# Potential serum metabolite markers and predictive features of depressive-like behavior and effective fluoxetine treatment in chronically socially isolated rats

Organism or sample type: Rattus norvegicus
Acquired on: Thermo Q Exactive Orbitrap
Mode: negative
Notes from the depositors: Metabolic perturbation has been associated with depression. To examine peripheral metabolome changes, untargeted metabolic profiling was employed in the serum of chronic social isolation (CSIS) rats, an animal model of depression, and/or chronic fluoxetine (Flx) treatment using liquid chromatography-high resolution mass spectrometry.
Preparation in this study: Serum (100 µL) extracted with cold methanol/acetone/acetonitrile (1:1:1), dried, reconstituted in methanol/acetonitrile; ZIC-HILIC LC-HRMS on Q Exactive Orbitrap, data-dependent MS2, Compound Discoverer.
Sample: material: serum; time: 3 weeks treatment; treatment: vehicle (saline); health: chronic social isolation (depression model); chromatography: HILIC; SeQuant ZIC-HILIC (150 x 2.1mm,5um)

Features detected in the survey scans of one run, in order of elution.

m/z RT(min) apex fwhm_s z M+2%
93.0101 6.10 5.3e4 43 - -
140.1094 6.10 4.9e4 20 - -
199.0731 6.10 3.1e4 20 - -
180.8797 6.10 2.6e4 26 - -
236.0602 6.10 2.4e4 26 - -
350.1275 6.10 2.2e4 23 - -
94.0055 6.10 2.1e4 39 - -
472.0784 6.10 1.7e4 36 - -
393.1150 6.10 1.7e4 13 - -
110.0009 6.10 1.6e4 59 - -
118.0173 6.10 1.4e4 103 - -
121.0056 6.10 1.4e4 100 - -
173.0465 6.10 1.3e4 30 - -
378.1593 6.10 1.3e4 16 - -
191.0107 6.10 1.3e4 79 - -
248.1504 6.16 3.7e5 23 1 -
301.0563 6.16 2.6e5 46 1 -
398.1666 6.16 1.4e5 23 1 -
447.1340 6.16 1.2e5 13 - -
115.0778 6.16 1.0e5 23 - -
375.1120 6.16 9.7e4 10 - -
592.3044 6.16 7.0e4 16 - -
607.2694 6.16 5.6e4 16 - -
594.2040 6.16 5.0e4 23 1 -
362.1529 6.16 4.8e4 26 - -
406.1527 6.16 4.1e4 26 - -
456.0413 6.16 3.8e4 23 - -
454.0445 6.16 3.5e4 20 - -
416.1232 6.16 3.4e4 23 - -
110.0988 6.16 3.3e4 23 - -
510.2519 6.16 3.2e4 13 - -
134.0988 6.16 2.9e4 23 - -
194.1193 6.16 2.8e4 20 - -
136.0416 6.16 2.7e4 16 - -
124.0416 6.16 2.1e4 20 - -
350.0990 6.16 2.0e4 20 - -
230.1400 6.16 2.0e4 16 - -
420.1487 6.16 1.9e4 16 - -
254.1643 6.16 1.8e4 30 - -
173.0940 6.16 1.8e4 20 - -
458.0383 6.16 1.4e4 30 - -
170.1197 6.16 1.2e4 26 - -
193.0359 6.16 9.6e3 40 - -
286.0026 6.21 4.9e5 13 - -
246.9919 6.21 4.6e5 13 - -
203.0376 6.21 2.8e5 56 1 -
299.1572 6.21 2.0e5 23 - -
191.0205 6.21 1.8e5 69 1 -
468.1719 6.21 1.7e5 23 1 -
83.0255 6.21 8.9e4 79 - -
390.1578 6.21 7.3e4 23 - -
393.0366 6.21 6.8e4 16 - -
377.1178 6.21 6.0e4 23 - -
217.0528 6.21 5.5e4 53 - -
305.0335 6.21 5.4e4 13 - -
309.0440 6.21 4.8e4 16 - -
288.1090 6.21 4.4e4 20 - -
723.4971 6.21 3.9e4 26 1 -
360.1277 6.21 3.7e4 23 - -
179.1160 6.21 3.0e4 20 - -
392.0655 6.21 2.8e4 23 - -
412.1824 6.21 2.7e4 20 - -
382.1719 6.21 2.4e4 16 - -
472.2032 6.21 2.3e4 20 - -
433.0679 6.21 2.3e4 20 - -
143.0473 6.21 2.1e4 13 - -
285.0825 6.21 1.7e4 33 - -
168.0312 6.21 1.6e4 23 - -
389.1611 6.21 1.6e4 30 - -
221.0127 6.21 1.6e4 56 - -
115.0162 6.21 1.6e4 43 - -
216.0565 6.21 1.4e4 66 - -
182.9975 6.21 1.4e4 20 - -
73.0365 6.21 1.4e4 16 - -
294.1556 6.21 1.3e4 30 - -
346.1676 6.21 1.3e4 23 - -
161.0273 6.21 1.0e4 20 - -
134.0623 6.21 8.9e3 33 - -
250.0642 6.27 2.0e5 13 - -
153.0204 6.27 1.2e5 20 - -
243.9680 6.27 1.0e5 63 - -
268.0496 6.27 9.6e4 13 - -
89.0031 6.27 8.9e4 16 - -
219.0322 6.27 7.5e4 56 - -
247.0028 6.27 7.3e4 10 - -
252.0612 6.27 7.2e4 13 - -
294.0652 6.27 6.6e4 13 - -
186.0463 6.27 4.4e4 59 - -
379.1610 6.27 4.1e4 16 - -
259.9629 6.27 2.9e4 65 - -
61.9864 6.27 2.4e4 52 - -
764.5237 6.27 2.3e4 13 - -
695.4664 6.27 2.1e4 20 - -
105.0168 6.27 2.0e4 23 - -
367.0517 6.27 1.7e4 39 - -
127.0162 6.27 1.7e4 29 - -
231.0320 6.27 1.3e4 23 - -
194.0828 6.27 1.1e4 43 - -
389.1237 6.32 1.4e5 13 1 -
109.0308 6.32 1.1e5 20 - -
146.9671 6.32 5.0e4 23 - -
642.2624 6.32 4.5e4 13 - -
173.0826 6.32 3.7e4 16 - -
276.1088 6.32 3.6e4 13 - -
586.2150 6.32 3.3e4 13 - -
293.6295 6.32 2.9e4 13 - -
364.0520 6.32 2.6e4 26 - -
89.0425 6.32 2.4e4 16 - -
89.0069 6.32 2.3e4 39 - -
248.9220 6.32 2.2e4 46 - -
218.0358 6.32 2.0e4 29 - -
297.0623 6.32 1.7e4 16 - -
697.4807 6.32 1.5e4 13 - -
113.9902 6.32 1.5e4 93 - -
767.5429 6.32 1.2e4 20 - -
346.1078 6.38 1.3e5 16 - -
242.0521 6.38 9.7e4 26 - -
278.0702 6.38 8.2e4 29 - -
738.5085 6.38 5.4e4 20 1 -
197.8086 6.38 5.2e4 23 - -
218.0674 6.38 4.8e4 46 - -
375.0504 6.38 3.7e4 13 - -
99.9268 6.38 3.3e4 106 - -
348.1123 6.38 2.3e4 39 - -
229.0831 6.38 1.9e4 16 - -
270.0465 6.38 1.7e4 39 - -
99.0097 6.38 1.6e4 53 - -
149.0352 6.38 1.2e4 20 - -
319.2279 6.38 1.1e4 23 - -
482.1337 6.43 1.8e5 13 - -
395.0805 6.43 1.4e5 13 - -
89.0340 6.43 6.7e4 49 - -
108.0229 6.43 5.4e4 10 - -
671.4665 6.43 5.4e4 26 1 -
742.5395 6.43 2.9e4 29 - -
740.5230 6.43 2.5e4 20 - -
269.9474 6.43 1.7e4 63 - -
379.0130 6.48 3.4e5 19 1 -
212.0418 6.48 2.6e5 13 - -
363.1120 6.48 9.0e4 13 - -
283.0756 6.48 8.2e4 13 - -
807.4321 6.48 7.4e4 13 - -
312.0581 6.48 7.1e4 16 - -
714.5083 6.48 3.8e4 16 - -
480.1146 6.54 2.2e5 13 - -
185.0230 6.54 1.5e5 19 - -
71.0139 6.54 1.2e5 16 - -
74.0249 6.54 1.1e5 13 - -
306.1016 6.54 6.5e4 13 - -
255.9923 6.54 5.1e4 13 - -
238.9871 6.54 3.0e4 16 - -
232.9320 6.54 2.6e4 26 - -
122.0009 6.54 2.5e4 65 - -
87.0123 6.54 2.2e4 26 - -
99.0461 6.54 1.8e4 33 - -
91.0043 6.59 5.7e5 29 - -
246.0079 6.59 3.6e5 13 - -
86.0002 6.59 3.4e5 26 - -
228.0103 6.59 3.1e5 13 - -
433.1138 6.59 2.8e5 13 1 -
279.6142 6.59 2.6e5 13 2 -
453.0959 6.59 2.1e5 13 - -
113.0258 6.59 2.1e5 23 - -
75.0089 6.59 2.0e5 56 - -
221.0671 6.59 1.7e5 39 - -
207.0515 6.59 1.6e5 39 - -
203.0680 6.59 1.4e5 16 - -
280.6221 6.59 1.4e5 13 - -
337.0387 6.59 1.4e5 13 - -
220.9878 6.59 1.3e5 13 - -
66.0097 6.59 1.3e5 65 - -
277.0735 6.59 1.0e5 19 - -
277.0387 6.59 1.0e5 13 - -
710.2673 6.59 9.0e4 10 - -
264.0547 6.59 9.0e4 16 - -
160.8980 6.59 8.1e4 26 - -
247.0282 6.59 7.8e4 19 - -
253.0353 6.59 7.5e4 16 - -
325.1842 6.59 6.1e4 16 - -
254.9818 6.59 5.3e4 13 - -
205.0358 6.59 5.3e4 26 - -
380.1749 6.59 5.0e4 13 - -
136.9926 6.59 4.0e4 19 - -
321.1190 6.59 3.7e4 26 - -
357.1192 6.59 3.7e4 13 - -
394.1540 6.59 3.4e4 36 - -
297.0548 6.59 3.2e4 16 - -
94.9816 6.59 3.2e4 16 - -
205.0721 6.59 2.9e4 29 - -
114.0210 6.59 2.9e4 82 - -
167.0394 6.59 2.8e4 13 - -
87.0067 6.59 2.8e4 39 - -
88.0046 6.59 2.7e4 62 - -
297.1528 6.59 2.7e4 19 - -
126.0209 6.59 2.5e4 55 - -
216.0518 6.59 2.4e4 19 - -
160.0262 6.59 2.4e4 26 - -
217.9769 6.59 2.3e4 75 - -
330.1306 6.59 2.2e4 13 - -
79.9563 6.59 2.1e4 42 - -
137.9878 6.59 1.7e4 16 - -
239.0780 6.59 1.6e4 29 - -
231.0876 6.59 1.5e4 46 - -
88.9887 6.59 1.5e4 29 - -
138.9720 6.59 1.5e4 19 - -
133.9930 6.59 1.5e4 52 - -
145.0154 6.59 1.3e4 26 - -
112.9870 6.65 5.4e5 13 - -
163.0623 6.65 4.8e5 16 1 3
269.0877 6.65 3.2e5 13 1 -
164.0589 6.65 2.7e5 13 - -
116.9299 6.65 2.3e5 19 - -
173.9984 6.65 1.7e5 13 - -
251.0773 6.65 1.7e5 13 - -
157.0154 6.65 1.5e5 23 - -
376.6433 6.65 1.4e5 13 2 -
214.9743 6.65 1.2e5 16 - -
356.0987 6.65 1.1e5 13 - -
278.6063 6.65 1.1e5 10 2 -
162.8950 6.65 1.0e5 23 - -
300.0394 6.65 1.0e5 16 - -
115.0050 6.65 9.4e4 29 - -
173.0576 6.65 9.4e4 16 - -
155.8753 6.65 8.4e4 26 - -
263.0231 6.65 7.8e4 19 - -
110.9771 6.65 7.8e4 19 - -
72.9932 6.65 7.8e4 55 - -
265.1479 6.65 7.6e4 19 - -
130.0886 6.65 7.3e4 19 - -
221.9738 6.65 6.9e4 13 - -
310.0965 6.65 6.5e4 19 - -
291.1086 6.65 6.0e4 23 - -
456.2089 6.65 6.0e4 13 - -
63.9925 6.65 5.5e4 19 - -
324.9655 6.65 5.0e4 13 - -
345.0397 6.65 4.8e4 16 - -
326.9625 6.65 4.5e4 13 - -
202.0729 6.65 4.3e4 19 - -
291.0043 6.65 4.2e4 13 - -
283.1033 6.65 4.0e4 13 - -
157.0126 6.65 4.0e4 52 - -
159.0309 6.65 3.7e4 65 - -
277.0539 6.65 3.5e4 16 - -
262.9863 6.65 3.5e4 13 - -
309.1741 6.65 3.5e4 19 - -
204.0883 6.65 3.3e4 19 - -
146.9398 6.65 3.1e4 23 - -
201.0233 6.65 3.0e4 19 - -
260.0823 6.65 2.9e4 13 - -
146.0293 6.65 2.9e4 39 - -
339.2000 6.65 2.7e4 13 - -
219.0514 6.65 2.7e4 16 - -
117.9301 6.65 2.6e4 19 - -
353.2002 6.65 2.5e4 23 - -
200.0572 6.65 2.3e4 23 - -
102.9580 6.65 2.3e4 16 - -
168.0160 6.65 2.2e4 86 - -
173.0466 6.65 2.1e4 26 - -
195.0341 6.65 1.6e4 39 - -
92.9287 6.65 1.6e4 16 - -
136.0164 6.65 1.3e4 36 - -
222.0809 6.70 3.8e5 13 - -
89.0224 6.70 3.7e5 79 - -
132.8691 6.70 2.9e5 66 - -
215.0334 6.70 2.9e5 19 1 35
164.0398 6.70 1.9e5 13 - -
231.9319 6.70 1.7e5 42 - -
790.5401 6.70 1.5e5 13 1 -
792.5551 6.70 1.4e5 16 1 -
160.8430 6.70 1.3e5 16 - -
162.8401 6.70 1.2e5 16 - -
261.0785 6.70 1.2e5 16 - -
168.0345 6.70 9.3e4 13 - -
177.0413 6.70 9.1e4 26 - -
764.5246 6.70 8.3e4 23 1 -
425.1470 6.70 7.0e4 13 - -
788.5245 6.70 6.0e4 10 - -
391.0884 6.70 5.9e4 19 - -
192.0345 6.70 5.9e4 13 - -
189.0412 6.70 5.6e4 32 - -
361.1503 6.70 5.0e4 16 - -
157.8731 6.70 4.9e4 23 - -
191.0570 6.70 4.9e4 29 - -
820.5863 6.70 4.9e4 13 - -
311.1685 6.70 4.3e4 19 - -
818.5708 6.70 4.2e4 20 - -
157.0264 6.70 4.1e4 19 - -
243.0181 6.70 3.9e4 13 - -
96.9611 6.70 3.6e4 23 - -
336.1120 6.70 3.3e4 23 - -
164.8371 6.70 3.1e4 16 - -
414.0320 6.70 3.1e4 19 - -
164.8919 6.70 3.0e4 26 - -
170.8342 6.70 2.7e4 16 - -
276.0771 6.70 2.7e4 13 - -
280.0861 6.70 2.6e4 16 - -
754.2940 6.70 2.5e4 13 - -
144.9605 6.70 2.4e4 32 - -
126.9064 6.70 2.2e4 52 - -
69.0345 6.70 2.1e4 29 - -
62.9853 6.70 1.7e4 42 - -
143.0725 6.70 1.6e4 26 - -
98.0257 6.70 1.5e4 79 - -
229.9528 6.70 1.5e4 39 - -
233.1549 6.70 1.4e4 92 - -
256.0594 6.70 1.4e4 16 - -
80.9654 6.70 1.1e4 23 - -
126.9372 6.75 3.2e5 52 - -
168.9822 6.75 2.1e5 19 - -
808.5500 6.75 1.7e5 13 1 -
173.0939 6.75 1.2e5 13 - -
247.0828 6.75 1.0e5 13 - -
806.5349 6.75 6.6e4 13 - -
197.0133 6.75 6.3e4 16 - -
163.9093 6.75 3.4e4 26 - -
141.8691 6.75 3.1e4 26 - -
140.0113 6.75 3.0e4 16 - -
119.9482 6.75 2.9e4 19 - -
320.0807 6.75 2.5e4 26 - -
113.0006 6.75 2.5e4 62 - -
165.9070 6.75 2.1e4 26 - -
197.8086 6.81 3.2e5 10 - -
535.1817 6.81 2.3e5 13 1 -
203.0376 6.81 2.0e5 17 1 -
187.0427 6.81 1.9e5 13 - -
182.9976 6.81 7.3e4 13 - -
784.5509 6.81 5.9e4 13 - -
138.0320 6.81 5.2e4 55 - -
219.0322 6.81 4.7e4 13 - -
186.0463 6.81 4.7e4 10 - -
314.1014 6.81 2.6e4 20 - -
217.0528 6.81 2.1e4 20 - -
748.5297 6.86 4.9e5 10 1 -
140.9875 6.86 4.5e5 13 - -
266.0703 6.86 2.6e5 13 1 -
778.5763 6.86 2.1e5 10 1 -
746.5139 6.86 1.7e5 10 - -
776.5602 6.86 1.5e5 10 - -
341.1201 6.86 1.4e5 17 - -
238.0758 6.86 1.3e5 13 - -
326.0881 6.86 9.7e4 13 - -
151.0622 6.86 9.7e4 13 - -
197.0674 6.86 8.1e4 13 - -
806.6058 6.86 5.0e4 10 - -
115.0221 6.86 3.6e4 13 - -
89.0420 6.86 2.1e4 46 - -
136.8929 6.86 1.3e4 23 - -
750.5449 6.92 5.0e5 13 1 -
722.5138 6.92 3.2e5 13 - -
89.0020 6.92 7.9e4 17 - -
234.1349 6.92 3.4e4 17 - -
766.5400 6.98 3.9e5 17 1 -
883.5344 6.98 2.4e5 17 1 -
214.9745 6.98 2.4e5 17 2 -
445.0776 6.98 1.5e5 13 - -
428.9590 6.98 1.5e5 17 1 -
268.0377 6.98 1.2e5 13 - -
871.5346 6.98 1.1e5 10 1 -
158.0833 6.98 1.1e5 27 - -
179.0028 6.98 1.0e5 17 - -
254.0726 6.98 7.5e4 23 - -
657.7564 6.98 6.3e4 13 - -
881.5183 6.98 4.9e4 13 - -
373.0348 6.98 4.8e4 13 - -
349.0024 6.98 4.6e4 20 - -
284.1384 6.98 2.2e4 20 - -
173.9983 7.03 3.9e5 17 2 -
738.5086 7.03 2.5e5 17 1 -
89.0481 7.03 6.7e4 46 - -
194.9975 7.03 5.1e4 13 - -
302.0340 7.03 5.1e4 13 - -
780.5888 7.03 5.1e4 23 1 -
765.5267 7.03 3.6e4 30 - -
808.6211 7.03 2.1e4 23 - -
319.2278 7.03 1.1e4 49 - -
861.5505 7.09 5.7e5 16 1 15
740.5235 7.09 1.8e5 13 1 -
268.9972 7.09 1.7e5 13 - -
752.5578 7.09 1.0e5 23 1 18
724.5275 7.09 8.4e4 17 1 -
507.2723 7.09 7.0e4 13 - -
509.2885 7.09 6.6e4 13 - -
782.5348 7.09 5.4e4 27 - -
258.0204 7.09 4.9e4 16 - -
847.5347 7.09 3.9e4 13 - -
726.5444 7.09 3.9e4 13 - -
165.0202 7.09 3.0e4 17 - -
511.3033 7.09 2.2e4 13 - -
369.0830 7.09 2.1e4 17 - -
392.1381 7.09 1.8e4 20 - -
338.0882 7.14 5.7e5 20 1 -
714.5086 7.14 4.8e5 13 1 -
873.5139 7.14 2.0e5 13 1 21
716.5238 7.14 2.0e5 13 1 -
807.5038 7.14 1.8e5 13 1 -
483.2728 7.14 1.1e5 13 1 -
293.1756 7.14 9.8e4 33 1 -
762.5089 7.14 7.1e4 20 - -
276.0546 7.14 6.1e4 13 - -
728.5596 7.14 6.0e4 13 1 -
